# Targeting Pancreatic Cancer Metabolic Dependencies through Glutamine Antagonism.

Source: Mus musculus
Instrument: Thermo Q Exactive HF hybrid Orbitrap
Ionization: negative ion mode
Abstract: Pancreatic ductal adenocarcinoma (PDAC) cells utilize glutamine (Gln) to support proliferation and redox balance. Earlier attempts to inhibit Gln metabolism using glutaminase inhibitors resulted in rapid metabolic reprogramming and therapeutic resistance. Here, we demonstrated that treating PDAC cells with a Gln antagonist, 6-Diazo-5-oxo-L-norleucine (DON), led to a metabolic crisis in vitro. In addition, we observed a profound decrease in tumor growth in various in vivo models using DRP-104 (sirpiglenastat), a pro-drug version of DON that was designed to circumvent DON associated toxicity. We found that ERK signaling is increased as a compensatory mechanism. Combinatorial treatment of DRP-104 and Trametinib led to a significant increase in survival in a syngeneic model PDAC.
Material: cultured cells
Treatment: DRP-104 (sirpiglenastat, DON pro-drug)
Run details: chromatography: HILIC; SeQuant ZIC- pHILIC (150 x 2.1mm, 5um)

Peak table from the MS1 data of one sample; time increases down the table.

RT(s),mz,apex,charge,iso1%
1485,77.9903,2.4e5,-,-
1485,441.0248,2.3e5,-,-
1485,190.9424,2.3e5,-,-
1487,228.9310,9.2e7,1,2
1487,334.8955,5.2e7,1,2
1487,400.8670,4.9e7,1,3
1487,122.9662,3.7e7,1,1
1487,268.9238,3.5e7,1,2
1487,188.9383,2.9e7,-,-
1487,440.8594,1.7e7,1,3
1487,367.8811,1.6e7,1,3
1487,506.8306,6.4e6,1,5
1487,166.9562,5.5e6,1,2
1487,206.9489,4.5e6,1,2
1487,162.9965,2.8e6,-,-
1487,312.9132,2.3e6,1,5
1487,314.8989,1.7e6,1,4
1487,480.8512,8.5e5,-,-
1487,824.7209,8.0e5,-,-
1487,453.8483,7.4e5,1,8
1487,144.9741,6.9e5,-,-
1487,294.9955,6.4e5,-,-
1487,579.8081,5.0e5,1,14
1487,295.4045,3.8e5,-,-
1487,272.9207,3.6e5,-,-
1487,387.8765,3.4e5,-,-
1487,77.9913,2.7e5,-,-
1487,101.0023,2.6e5,-,-
1487,242.9440,2.1e5,-,-
1487,190.9428,2.0e5,-,-
1489,612.7942,4.3e6,1,8
1489,80.0105,2.0e6,-,-
1489,401.3677,8.9e5,-,-
1489,334.7862,7.4e5,-,-
1489,401.0150,6.4e5,-,-
1489,269.0050,5.6e5,-,-
1489,268.8450,5.5e5,-,-
1489,632.7900,4.8e5,-,-
1489,121.8199,4.4e5,-,-
1489,718.7576,4.1e5,-,-
1489,77.9677,3.9e5,-,-
1489,665.7753,3.5e5,-,-
1489,487.3694,2.6e5,-,-
1489,101.0029,2.3e5,-,-
1489,930.6845,2.3e5,-,-
1489,348.0044,2.0e5,-,-
1489,368.0111,1.9e5,-,-
1490,122.9418,9.5e5,-,-
1490,400.7232,7.2e5,-,-
1490,294.8125,5.5e5,-,-
1490,121.8418,5.4e5,-,-
1490,77.9901,3.9e5,-,-
1490,526.8261,3.8e5,-,-
1490,77.9784,3.1e5,-,-
1490,652.7862,2.5e5,-,-
1490,100.9660,2.4e5,-,-
1490,367.7551,2.1e5,-,-
1492,162.9216,2.4e6,-,-
1492,228.8683,1.8e6,-,-
1492,188.8918,5.7e5,-,-
1492,121.8638,4.1e5,-,-
1492,270.9275,3.1e5,-,-
1492,354.8912,2.6e5,-,-
1492,440.6917,2.5e5,3,88
1492,347.7670,2.4e5,-,-
1493,122.9413,8.7e5,-,-
1493,121.8649,3.8e5,-,-
1493,77.9910,3.5e5,-,-
1493,246.9414,2.8e5,-,-
1493,77.9795,2.4e5,-,-
1494,184.9669,1.8e6,-,-
1494,77.9792,2.7e5,-,-
1497,77.9903,2.0e5,-,-
1498,121.8424,3.2e5,-,-
1499,77.9908,2.0e5,-,-
1500,121.8207,2.0e5,-,-
1502,162.9221,9.8e5,-,-
1503,162.9972,1.0e6,-,-
1503,228.8694,5.5e5,-,-
1509,122.9415,2.2e5,-,-
1534,172.9570,9.2e5,-,-
1534,154.9463,3.7e5,-,-
1540,244.9053,3.1e5,-,-
1541,204.9125,3.0e5,-,-
1544,260.8791,2.3e5,-,-
1549,220.8866,4.7e5,-,-
1555,138.9403,2.2e5,-,-
1558,160.9483,6.9e5,-,-
1559,116.9583,2.7e6,1,0
1559,95.9844,1.3e6,1,1
1559,72.9685,1.2e6,-,-
1559,236.8606,6.8e5,-,-
1561,154.9143,2.6e5,-,-
1580,260.8791,1.9e5,-,-
1585,204.9125,2.5e5,-,-
1589,244.9052,2.3e5,-,-
